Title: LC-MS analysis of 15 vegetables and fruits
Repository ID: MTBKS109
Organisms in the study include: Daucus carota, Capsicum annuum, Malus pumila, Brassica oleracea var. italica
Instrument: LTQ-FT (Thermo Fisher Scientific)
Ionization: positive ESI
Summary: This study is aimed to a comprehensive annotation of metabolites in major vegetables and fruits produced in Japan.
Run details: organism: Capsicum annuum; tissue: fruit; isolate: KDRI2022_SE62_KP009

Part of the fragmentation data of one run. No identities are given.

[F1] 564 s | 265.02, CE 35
225.83 100
243.76 16

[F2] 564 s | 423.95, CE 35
382.88 100
400.46 24
309.92 23
308.92 12
310.95 9
327.93 8
395.98 5
378.02 5
399.73 4

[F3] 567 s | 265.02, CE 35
224.90 100
242.79 16
224.07 11

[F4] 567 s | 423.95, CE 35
382.86 100
309.95 34
311.01 24
309.01 19
400.45 17
399.83 11
377.46 11
327.11 10
378.15 7
395.87 5
380.04 5
401.24 4

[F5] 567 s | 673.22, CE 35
558.84 100
556.86 23
557.82 22
559.96 22
527.94 5

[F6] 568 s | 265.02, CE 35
225.80 100
243.70 18

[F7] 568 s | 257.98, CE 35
198.88 100
216.85 31
239.95 10
211.91 8

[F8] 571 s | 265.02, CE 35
224.92 100
242.81 17
224.01 11

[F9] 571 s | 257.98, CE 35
198.86 100
216.76 29
239.95 14
211.96 13

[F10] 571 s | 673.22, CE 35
558.81 100
557.94 30
559.81 28
556.81 24
444.98 4

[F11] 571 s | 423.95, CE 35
382.90 100
309.95 32
400.32 20
311.00 16
308.99 14
327.83 10
377.26 6
378.05 5

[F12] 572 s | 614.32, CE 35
567.86 100
585.24 32
584.27 8
568.94 7
586.10 6

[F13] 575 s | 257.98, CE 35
198.90 100
216.76 27
239.88 13
211.93 8
229.86 5
213.83 4

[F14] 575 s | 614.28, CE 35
567.80 100
585.20 39
568.88 5
500.05 4

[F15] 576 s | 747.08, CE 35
700.73 100
728.62 48
632.66 36
718.75 23
701.77 10
746.73 9
687.94 8
633.46 7
691.44 7
628.96 6
702.96 6
735.45 4

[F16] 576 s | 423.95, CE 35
383.94 100
310.93 83
378.93 36
310.13 34
328.92 25
401.41 23
311.88 17
308.97 16
396.75 15
383.32 12
380.98 10
398.75 7
406.57 6
329.86 6
351.06 6
400.62 5
326.84 5

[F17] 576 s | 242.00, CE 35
225.83 100
202.94 37
184.96 33
197.89 22
220.81 5
216.00 4

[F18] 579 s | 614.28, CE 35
567.84 100
585.38 31
584.58 10

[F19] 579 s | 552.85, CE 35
506.85 100
524.90 39
438.95 15
438.18 6

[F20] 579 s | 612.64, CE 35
565.86 100
566.88 59
583.25 33
584.26 31
582.44 7
498.94 6
537.80 5
496.91 5
539.08 5

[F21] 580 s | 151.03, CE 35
109.82 100
127.83 5

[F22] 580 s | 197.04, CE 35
150.95 100
155.82 91
152.97 27
176.12 23
168.89 23
179.04 21
173.87 21
185.23 19
177.10 15
155.11 14
191.33 14
174.86 11
84.75 11
104.99 8
188.62 7
108.90 6
197.02 5
187.84 5
119.04 4

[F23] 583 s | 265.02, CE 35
223.87 100
241.67 18

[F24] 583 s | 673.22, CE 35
558.84 100
556.79 27
557.84 19
559.77 17
444.86 4

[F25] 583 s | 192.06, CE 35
151.02 100
156.12 98
147.99 79
182.57 73
173.75 68
133.07 65
164.01 64
179.65 64
177.93 38
107.92 34
174.54 33
171.04 29
149.14 29
83.76 19
169.58 16
157.05 14
145.90 13
118.95 13
138.04 12
93.99 11
150.10 10
168.53 8

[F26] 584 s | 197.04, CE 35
155.83 100
150.94 56
178.98 34
152.85 28
174.04 22
168.85 21
175.13 21
185.09 11
176.21 10
154.88 10
188.04 9
179.99 9
181.99 7
84.82 7
171.11 6
167.67 6
191.40 6
140.87 6
188.65 5
104.82 5
140.18 4

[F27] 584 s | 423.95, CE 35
383.85 100
310.90 68
378.79 28
328.86 19
401.44 18
308.94 18
309.86 17
311.99 16
381.05 11
396.73 10
399.01 5
326.90 4
352.03 4

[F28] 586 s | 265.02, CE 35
223.85 100
241.71 18

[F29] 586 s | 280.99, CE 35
264.98 100
236.99 30
235.09 22
252.84 22
263.05 20
270.88 14
249.01 12
257.92 10
239.19 9
182.74 9
239.95 6
268.96 6
237.62 6
210.11 5
252.03 5
250.93 5
207.05 5
254.00 5
265.97 5
271.87 5
165.09 4

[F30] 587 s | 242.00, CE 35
200.93 100
223.90 60
182.87 42
195.92 26
218.74 10
241.89 6
213.91 5

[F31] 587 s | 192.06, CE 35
150.96 100
156.07 97
164.02 88
171.27 88
183.09 87
182.43 64
148.08 51
139.92 45
83.98 38
177.97 30
104.92 28
81.80 26
68.59 26
145.81 19
162.04 19
146.78 17
133.97 17
192.02 14
120.83 13
173.86 12
135.01 9
85.01 7

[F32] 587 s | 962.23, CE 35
848.62 100
832.62 50
816.35 18
718.61 12
734.85 10
846.98 8
299.05 6
916.47 5
716.98 5

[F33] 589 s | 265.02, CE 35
223.87 100
241.71 18

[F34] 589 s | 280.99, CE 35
265.07 100
252.98 20
234.85 19
263.03 15
236.95 14
257.73 10
239.99 10
251.04 8
271.30 7
216.81 5
249.12 5
219.23 4

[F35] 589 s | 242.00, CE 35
200.79 100
182.91 38
223.91 24
195.91 17
218.71 11
214.02 6

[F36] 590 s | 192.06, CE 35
147.92 100
150.85 90
149.94 65
170.80 58
182.86 45
156.77 42
185.61 33
164.02 33
95.90 27
174.01 23
83.98 23
134.01 23
110.01 21
135.01 20
155.60 18
179.91 16
120.94 14
175.14 13
164.95 13
171.43 12
161.40 12
175.88 10

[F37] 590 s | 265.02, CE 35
225.85 100
243.68 22

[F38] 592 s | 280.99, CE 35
265.12 100
270.88 20
252.90 19
271.79 13
234.92 13
237.01 13
239.85 10
262.95 7
239.04 6
254.05 5
193.35 4
281.06 4
272.53 4

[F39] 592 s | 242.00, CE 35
223.86 100
200.90 72
182.90 30
195.96 11
218.76 9
241.84 5

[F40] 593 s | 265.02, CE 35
224.86 100
242.85 20
224.10 9

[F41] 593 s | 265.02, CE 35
225.83 100
243.67 20

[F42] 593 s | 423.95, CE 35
382.86 100
310.00 28
400.58 16
311.03 13
308.98 9
327.75 8
377.90 8
399.90 6
328.79 4

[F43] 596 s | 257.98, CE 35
198.85 100
216.72 32
239.85 21
211.94 8
234.84 5
257.70 5
243.43 4

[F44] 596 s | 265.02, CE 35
225.79 100
243.80 18
258.01 10

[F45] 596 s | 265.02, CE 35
224.89 100
242.79 21
224.09 9

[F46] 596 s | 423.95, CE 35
382.92 100
309.94 41
400.51 23
311.07 15
308.93 13
378.04 11
327.80 8
395.76 7
381.04 6
328.76 5
405.35 4
414.81 4

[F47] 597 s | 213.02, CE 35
194.99 100
169.86 96
148.89 88
166.91 74
168.90 33
182.96 31
185.95 21
205.03 17
184.95 11
170.89 9
194.37 9
171.98 9
155.00 8
200.95 7
203.24 7
212.90 7
197.12 6
153.07 5

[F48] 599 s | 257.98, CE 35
198.88 100
216.70 47
211.98 10
239.95 10
234.80 10
235.53 4

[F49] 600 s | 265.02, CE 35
224.87 100
242.71 20
223.85 5

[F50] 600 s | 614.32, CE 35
567.81 100
585.11 22
569.02 13
585.78 12
586.61 7
499.91 5
500.92 4

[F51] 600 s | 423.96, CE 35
382.96 100
310.05 38
400.49 35
378.04 25
311.02 21
405.39 19
309.01 14
327.77 9
379.88 9
395.75 7
406.22 6
351.07 5
380.81 5
349.81 5
396.78 4

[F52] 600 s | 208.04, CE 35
198.86 100
190.03 35
166.94 31
201.51 16
195.12 15
208.23 13
179.98 12
138.02 10
83.89 10
161.96 9
184.86 9
192.04 9
187.19 8
164.99 7
193.07 7
129.95 5
160.50 5
133.91 4
157.05 4
176.06 4
190.84 4

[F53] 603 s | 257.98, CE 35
198.87 100
216.85 52
240.09 28
248.51 16
211.89 15
222.17 14
234.76 12
239.17 10
128.97 9
249.38 6
241.26 6
236.67 5
214.00 5
230.26 4
242.85 4
229.23 4

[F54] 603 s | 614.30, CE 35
567.90 100
585.15 28
568.83 26
591.18 14
500.76 8
595.88 8
570.91 7
586.01 7
460.06 5
582.09 5
586.81 4

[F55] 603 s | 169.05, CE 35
127.86 100
145.77 8

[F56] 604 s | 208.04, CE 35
198.91 100
166.90 59
189.87 33
184.54 23
175.00 19
83.93 15
166.10 11
180.00 9
163.84 9
204.33 8
187.56 8
138.03 8
185.20 7
129.02 7
192.79 6
152.09 5
146.00 5
178.07 5
177.04 5

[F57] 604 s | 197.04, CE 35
155.80 100
178.90 96
188.57 90
176.04 64
152.82 61
190.97 49
150.98 48
104.94 45
166.55 43
181.57 38
169.00 35
187.63 33
118.97 32
180.16 28
184.81 22
175.04 21
154.95 21
84.12 19
124.85 13
120.30 12
94.96 11
153.96 11

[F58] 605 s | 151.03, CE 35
109.79 100
127.83 4

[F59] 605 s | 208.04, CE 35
199.07 100
167.03 85
189.92 41
198.40 36
187.26 24
184.85 22
180.02 18
194.41 17
196.11 13
152.04 12
161.98 11
138.02 11
165.86 10
83.91 9
192.84 8
150.98 8
178.52 7
201.99 7
172.21 6
174.93 6
163.86 5
88.83 5

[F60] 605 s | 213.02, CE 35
166.83 100
194.91 85
148.82 39
182.93 30
192.25 20
171.92 20
204.18 18
168.93 16
171.12 14
200.76 13
198.42 13
206.40 12
185.33 11
154.94 11
169.85 10
205.15 9
189.73 9
191.38 8
164.89 6
196.37 5
190.56 5
87.80 4
